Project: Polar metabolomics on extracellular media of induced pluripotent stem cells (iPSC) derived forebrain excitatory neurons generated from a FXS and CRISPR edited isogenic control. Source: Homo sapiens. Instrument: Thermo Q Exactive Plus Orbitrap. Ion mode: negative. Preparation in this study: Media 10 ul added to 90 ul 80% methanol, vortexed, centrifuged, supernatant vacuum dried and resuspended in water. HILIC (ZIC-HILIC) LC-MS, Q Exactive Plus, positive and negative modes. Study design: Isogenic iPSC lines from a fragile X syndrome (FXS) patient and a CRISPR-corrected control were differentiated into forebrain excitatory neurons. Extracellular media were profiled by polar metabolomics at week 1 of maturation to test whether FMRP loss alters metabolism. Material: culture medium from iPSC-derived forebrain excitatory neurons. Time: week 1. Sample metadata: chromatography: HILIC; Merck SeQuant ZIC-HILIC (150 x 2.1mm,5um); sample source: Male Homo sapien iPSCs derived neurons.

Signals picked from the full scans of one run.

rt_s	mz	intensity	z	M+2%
790	226.109	3.1e4	-	-
790	213.186	3.1e4	-	-
790	176.065	3.1e4	-	-
791	146.046	5.3e4	-	-
791	155.065	4.1e4	-	-
791	151.075	3.9e4	-	-
791	181.051	3.3e4	-	-
793	213.084	7.6e4	-	-
793	301.051	6.0e4	-	-
793	269.055	4.0e4	-	-
793	347.216	3.8e4	-	-
794	258.082	1.5e5	-	-
794	154.946	1.3e5	-	-
794	263.125	1.1e5	1	-
794	159.893	3.6e4	-	-
794	136.098	3.5e4	-	-
794	197.058	3.4e4	-	-
794	77.968	3.3e4	-	-
794	241.092	3.1e4	-	-
796	179.124	1.4e5	-	-
796	391.180	6.2e4	-	-
796	107.933	5.1e4	-	-
796	407.145	3.1e4	-	-
797	174.101	7.1e4	-	-
797	104.024	5.2e4	-	-
797	84.019	4.4e4	-	-
797	384.193	3.5e4	1	-
797	110.071	3.4e4	-	-
797	188.082	2.9e4	-	-
798	156.077	1.3e5	-	-
798	178.058	1.3e5	-	-
798	125.899	3.4e4	-	-
798	156.066	3.3e4	-	-
798	385.163	3.2e4	-	-
799	229.062	9.2e4	-	-
800	293.063	6.3e4	-	-
800	167.107	2.9e4	-	-
801	235.079	1.2e5	-	-
801	239.105	6.8e4	-	-
801	137.046	4.7e4	-	-
801	218.104	4.2e4	-	-
801	141.029	4.2e4	-	-
801	220.084	4.2e4	-	-
801	158.126	3.9e4	-	-
801	186.067	3.8e4	-	-
801	135.038	3.3e4	-	-
801	174.041	3.2e4	-	-
801	137.054	3.0e4	-	-
803	253.077	7.2e4	1	-
803	144.066	4.0e4	-	-
803	96.959	3.0e4	-	-
803	215.068	3.0e4	-	-
803	195.067	3.0e4	-	-
804	125.899	4.4e4	-	-
804	182.056	3.0e4	-	-
806	160.892	3.1e4	-	-
806	238.085	3.1e4	-	-
807	71.012	3.4e4	-	-
810	103.039	5.3e4	-	-
810	213.185	3.1e4	-	-
810	125.899	3.1e4	-	-
813	193.035	1.6e5	-	-
813	151.039	3.9e4	-	-
814	117.020	9.8e4	-	-
814	114.935	5.4e4	-	-
816	74.992	1.7e5	-	-
816	172.051	7.4e4	-	-
816	178.061	6.8e4	-	-
816	217.073	5.8e4	-	-
816	182.046	5.3e4	-	-
816	201.089	4.4e4	-	-
816	115.029	4.4e4	-	-
816	84.019	4.3e4	-	-
816	79.029	4.1e4	-	-
816	126.019	4.1e4	-	-
816	189.041	4.1e4	-	-
816	220.084	3.9e4	-	-
816	187.073	3.7e4	-	-
816	112.050	3.4e4	-	-
816	72.008	3.2e4	-	-
816	163.050	3.2e4	-	-
816	215.068	3.2e4	-	-
816	163.039	3.1e4	-	-
816	164.065	3.1e4	-	-
816	168.077	3.0e4	-	-
817	231.089	3.4e4	-	-
817	125.899	3.1e4	-	-
819	165.018	3.2e4	-	-
822	140.071	3.1e4	-	-
823	74.023	1.7e5	-	-
823	136.014	3.0e4	-	-
825	115.014	3.6e4	-	-
826	76.003	5.4e4	-	-
826	79.029	5.4e4	-	-
826	123.030	4.1e4	-	-
826	135.038	3.8e4	-	-
826	160.892	3.6e4	-	-
826	215.068	3.3e4	-	-
826	156.894	3.2e4	-	-
826	168.041	3.1e4	-	-
826	122.071	3.0e4	-	-
827	112.936	4.3e4	-	-
827	108.032	3.6e4	-	-
827	158.054	3.3e4	-	-
827	219.088	3.3e4	-	-
829	117.055	3.2e4	-	-
830	121.028	2.1e5	-	-
832	158.943	3.6e4	-	-
835	117.020	1.1e5	-	-
836	76.003	4.3e4	-	-
836	152.001	3.7e4	-	-
836	159.893	3.1e4	-	-
838	74.992	1.8e5	-	-
838	117.019	1.4e5	-	-
838	94.003	1.2e5	-	-
838	104.024	8.3e4	-	-
838	98.035	7.4e4	-	-
838	137.046	7.2e4	-	-
838	211.073	7.0e4	-	-
838	123.030	6.8e4	-	-
838	155.035	6.7e4	-	-
838	94.040	6.0e4	-	-
838	212.057	5.1e4	-	-
838	115.029	4.7e4	-	-
838	97.003	4.7e4	-	-
838	180.077	4.5e4	-	-
838	146.046	4.4e4	-	-
838	153.030	4.3e4	-	-
838	135.038	4.1e4	-	-
838	72.992	4.1e4	-	-
838	180.041	3.9e4	-	-
838	115.014	3.8e4	-	-
838	218.104	3.5e4	-	-
838	140.977	3.5e4	-	-
838	123.038	3.4e4	-	-
838	122.071	3.4e4	-	-
838	119.035	3.4e4	-	-
838	112.050	3.3e4	-	-
838	119.043	3.1e4	-	-
838	127.014	3.1e4	-	-
838	273.111	3.0e4	-	-
838	186.041	3.0e4	-	-
839	186.066	3.0e4	-	-
840	132.983	3.9e4	-	-
840	199.133	3.1e4	-	-
842	117.020	7.9e4	-	-
843	141.066	3.9e4	-	-
843	121.059	3.1e4	-	-
845	144.066	3.7e4	-	-
846	176.941	3.3e4	-	-
848	107.037	3.8e4	-	-
848	206.046	2.9e4	-	-
849	220.101	4.7e4	-	-
852	238.948	3.7e4	-	-
854	74.023	1.8e5	-	-
854	117.019	7.6e4	-	-
854	76.003	4.7e4	-	-
854	126.030	3.5e4	-	-
854	126.019	3.1e4	-	-
854	197.057	2.9e4	-	-
855	192.919	3.3e4	-	-
855	94.971	3.0e4	-	-
858	165.074	5.3e4	-	-
858	172.070	3.3e4	-	-
859	98.023	2.4e5	-	-
859	117.019	1.2e5	-	-
859	158.035	7.7e4	-	-
859	162.030	6.0e4	-	-
859	199.073	5.2e4	-	-
859	149.054	4.7e4	-	-
859	180.077	4.7e4	-	-
859	123.030	4.0e4	-	-
859	153.066	4.0e4	-	-
859	182.056	3.6e4	-	-
859	207.088	3.5e4	-	-
859	164.065	3.4e4	-	-
859	254.105	3.4e4	-	-
859	149.082	3.3e4	-	-
859	186.067	3.2e4	-	-
859	131.043	3.1e4	-	-
859	108.032	3.1e4	-	-
859	164.057	3.0e4	-	-
861	114.933	2.2e5	-	-
861	132.983	3.8e4	-	-
861	215.057	3.7e4	-	-
861	220.084	3.3e4	-	-
861	75.993	3.3e4	-	-
861	168.041	2.9e4	-	-
862	117.019	9.6e4	-	-
862	159.030	7.9e4	-	-
862	197.082	3.7e4	-	-
862	119.043	3.7e4	-	-
862	206.068	3.2e4	-	-
862	163.050	3.0e4	-	-
864	215.093	4.8e4	-	-
864	212.057	4.2e4	-	-
864	231.088	3.5e4	-	-
865	165.074	3.2e4	-	-
865	163.039	3.1e4	-	-
867	104.024	6.0e4	-	-
867	158.054	3.7e4	-	-
867	185.118	3.0e4	-	-
868	74.992	2.1e5	-	-
868	100.003	4.3e4	-	-
868	126.030	3.6e4	-	-
868	132.039	3.6e4	-	-
868	135.038	3.3e4	-	-
868	140.071	3.0e4	-	-
868	187.073	3.0e4	-	-
868	72.992	2.9e4	-	-
870	94.003	1.3e5	-	-
870	123.030	4.5e4	-	-
870	178.073	3.0e4	-	-
871	160.892	3.0e4	-	-
872	76.990	3.8e4	-	-
875	164.939	3.5e4	-	-
877	121.028	2.3e5	-	-
877	74.023	1.5e5	-	-
877	159.030	8.3e4	-	-
877	116.923	3.7e4	-	-
877	197.083	3.3e4	-	-
878	117.019	1.3e5	-	-
878	132.019	9.9e4	-	-
878	134.071	9.7e4	-	-
878	196.062	9.3e4	-	-
878	155.035	6.4e4	-	-
878	98.035	6.3e4	-	-
878	143.035	5.6e4	-	-
878	79.029	5.2e4	-	-
878	189.041	5.1e4	-	-
878	207.088	4.8e4	-	-
878	219.088	4.7e4	-	-
878	137.046	4.6e4	-	-
878	141.030	4.5e4	-	-
878	168.041	4.4e4	-	-
878	201.089	4.4e4	-	-
878	146.046	4.2e4	-	-
878	182.046	4.0e4	-	-
878	218.104	3.9e4	-	-
878	115.014	3.7e4	-	-
878	144.019	3.6e4	-	-
878	163.050	3.3e4	-	-
878	92.032	3.3e4	-	-
878	165.018	3.2e4	-	-
878	227.104	3.1e4	-	-
878	215.068	3.1e4	-	-
878	153.066	3.0e4	-	-
881	117.055	3.4e4	-	-
881	116.931	3.1e4	-	-
883	114.933	2.6e5	-	-
883	116.931	2.9e4	-	-
884	117.019	1.0e5	-	-
886	75.993	3.4e4	-	-
887	98.023	2.7e5	-	-
887	87.044	2.6e5	-	-
887	117.019	1.5e5	-	-
887	94.003	1.3e5	-	-
887	200.057	1.2e5	-	-
887	228.089	1.2e5	-	-
887	158.035	1.2e5	-	-
887	135.019	9.1e4	-	-
887	134.071	8.5e4	-	-
887	149.035	8.4e4	-	-
887	226.073	8.0e4	-	-
887	155.035	7.8e4	-	-
887	177.041	7.7e4	-	-
887	217.073	7.6e4	-	-
887	243.100	7.3e4	-	-
887	190.062	7.3e4	-	-
887	104.024	7.1e4	-	-
887	229.084	6.4e4	-	-
887	212.057	6.0e4	-	-
887	182.046	5.9e4	-	-
887	240.089	5.7e4	-	-
887	76.003	5.7e4	-	-
887	239.105	5.5e4	-	-
887	223.074	5.4e4	-	-
887	126.030	5.3e4	-	-
887	144.019	5.1e4	-	-
887	117.045	4.8e4	-	-
887	172.070	4.8e4	-	-
887	257.116	4.7e4	-	-
887	141.030	4.7e4	-	-
887	197.057	4.6e4	-	-
887	119.035	4.5e4	-	-
887	227.068	4.5e4	-	-
887	155.045	4.3e4	-	-
887	136.014	4.3e4	-	-
887	182.056	4.3e4	-	-
887	112.050	4.1e4	-	-
887	207.088	4.0e4	-	-
887	131.043	4.0e4	-	-
887	137.054	3.9e4	-	-
887	97.003	3.8e4	-	-
887	271.095	3.8e4	-	-
887	187.073	3.7e4	-	-
887	116.923	3.6e4	-	-
887	174.041	3.6e4	-	-
887	146.046	3.6e4	-	-
887	259.095	3.5e4	-	-
887	164.057	3.4e4	-	-
887	72.992	3.4e4	-	-
887	282.111	3.4e4	-	-
887	294.111	3.3e4	-	-
887	281.116	3.3e4	-	-
887	160.070	3.3e4	-	-
887	96.044	3.3e4	-	-
887	229.073	3.2e4	-	-
887	222.078	3.1e4	-	-
887	231.089	3.1e4	-	-
887	84.027	3.0e4	-	-
887	266.116	3.0e4	-	-
887	234.100	3.0e4	-	-
888	74.992	1.8e5	-	-
888	104.034	3.6e4	-	-
891	199.133	3.9e4	-	-
891	156.066	2.9e4	-	-
893	117.019	8.3e4	-	-
893	116.932	3.8e4	-	-
896	196.909	3.8e4	-	-
896	76.990	3.1e4	-	-
896	156.894	3.1e4	-	-
896	152.071	3.0e4	-	-
897	213.186	3.7e4	-	-
897	164.890	3.0e4	-	-
900	74.992	1.8e5	-	-
900	141.091	3.0e4	-	-
901	117.020	9.8e4	-	-
901	94.040	4.1e4	-	-
901	141.066	3.3e4	-	-
903	134.071	7.5e4	-	-
903	155.035	7.3e4	-	-
903	170.046	6.0e4	-	-
903	146.046	6.0e4	-	-
903	143.035	5.8e4	-	-
903	215.093	4.6e4	-	-
903	239.068	4.6e4	-	-
903	186.067	4.4e4	-	-
903	212.057	4.2e4	-	-
903	218.104	3.9e4	-	-
903	144.019	3.6e4	-	-
903	122.071	3.6e4	-	-
903	207.088	3.6e4	-	-
903	254.105	3.3e4	-	-
903	197.083	3.3e4	-	-
903	153.066	3.3e4	-	-
903	123.038	3.2e4	-	-
903	217.084	3.1e4	-	-
903	221.068	3.1e4	-	-
903	136.014	3.0e4	-	-
903	178.073	3.0e4	-	-
903	155.045	2.9e4	-	-
903	280.096	2.9e4	-	-
904	76.003	5.3e4	-	-
904	220.084	3.5e4	-	-
904	163.039	3.2e4	-	-
904	168.041	3.2e4	-	-
907	118.008	3.4e4	-	-
909	116.931	3.9e4	-	-
910	174.041	3.0e4	-	-
912	94.037	3.6e4	-	-
912	176.941	3.2e4	-	-
913	128.932	2.2e5	-	-
915	91.930	3.2e4	-	-
916	164.939	3.6e4	-	-
917	94.992	1.9e5	-	-
917	116.923	3.9e4	-	-
922	117.020	8.5e4	-	-
922	219.088	5.6e4	-	-
923	74.992	1.7e5	-	-
923	118.003	4.8e4	-	-
923	117.045	4.1e4	-	-
923	144.019	3.7e4	-	-
923	94.040	3.7e4	-	-
923	174.041	3.7e4	-	-
923	178.073	3.2e4	-	-
923	141.066	3.0e4	-	-
925	147.067	2.7e5	-	-
925	74.023	2.0e5	-	-
925	117.019	1.3e5	-	-
925	176.057	8.3e4	-	-
925	220.084	6.9e4	-	-
925	134.071	6.7e4	-	-
925	123.030	6.2e4	-	-
925	76.003	5.8e4	-	-
925	115.029	5.7e4	-	-
925	165.041	5.7e4	-	-
925	126.030	5.4e4	-	-
925	84.019	5.4e4	-	-
925	207.088	4.8e4	-	-
925	180.077	4.7e4	-	-
925	115.014	4.7e4	-	-
925	189.041	4.4e4	-	-
925	192.077	4.4e4	-	-
925	187.073	4.4e4	-	-
925	141.030	4.4e4	-	-
925	119.035	4.3e4	-	-
925	215.093	4.2e4	-	-
925	135.038	4.0e4	-	-
925	206.068	4.0e4	-	-
